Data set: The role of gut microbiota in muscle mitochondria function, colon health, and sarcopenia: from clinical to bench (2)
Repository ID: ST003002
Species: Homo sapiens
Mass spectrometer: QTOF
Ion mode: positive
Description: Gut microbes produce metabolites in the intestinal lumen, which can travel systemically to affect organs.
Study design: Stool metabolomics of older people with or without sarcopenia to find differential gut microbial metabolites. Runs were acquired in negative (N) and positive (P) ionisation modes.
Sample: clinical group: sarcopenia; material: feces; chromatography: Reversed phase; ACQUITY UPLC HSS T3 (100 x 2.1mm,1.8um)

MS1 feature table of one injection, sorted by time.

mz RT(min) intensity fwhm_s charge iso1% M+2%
207.158 10.44 3.3e2 15 - - -
415.284 10.45 1.2e3 5 1 42 -
531.366 10.45 4.9e2 12 - - -
158.964 10.45 3.9e2 9 - - -
477.355 10.45 3.5e2 13 - - -
438.378 10.45 2.9e2 10 - - -
223.205 10.46 5.6e2 5 - - -
537.248 10.46 4.0e2 4 - - -
423.325 10.47 2.6e2 3 - - -
746.561 10.48 4.2e2 11 - - -
297.242 10.49 3.7e2 37 - - -
502.357 10.49 2.8e2 3 - - -
429.372 10.50 8.0e2 4 - - -
487.374 10.50 6.6e2 4 - - -
618.477 10.51 3.9e2 10 - - -
595.491 10.51 2.8e2 4 - - -
455.315 10.52 3.2e2 4 - - -
533.381 10.53 3.0e2 2 - - -
433.331 10.53 3.0e2 7 - - -
617.474 10.55 7.6e2 20 - - -
517.350 10.55 4.8e2 11 - - -
336.325 10.55 3.5e2 5 - - -
81.070 10.55 2.8e2 2 - - -
702.534 10.55 9.7e2 9 1 37 -
557.450 10.56 3.0e2 4 - - -
383.362 10.57 8.7e2 3 - - -
615.485 10.58 8.6e2 10 - - -
560.395 10.59 3.0e2 2 - - -
367.282 10.60 8.0e2 3 - - -
663.462 10.60 5.3e2 9 - - -
418.290 10.60 3.7e2 2 - - -
374.303 10.61 8.2e2 4 - - -
423.361 10.61 3.5e2 4 - - -
576.415 10.61 3.4e2 6 - - -
475.341 10.62 1.1e3 12 1 32 -
415.284 10.62 7.3e2 3 - - -
577.480 10.62 3.1e2 8 - - -
515.334 10.63 8.5e2 4 - - -
597.448 10.63 4.6e2 14 - - -
441.372 10.63 3.1e2 3 - - -
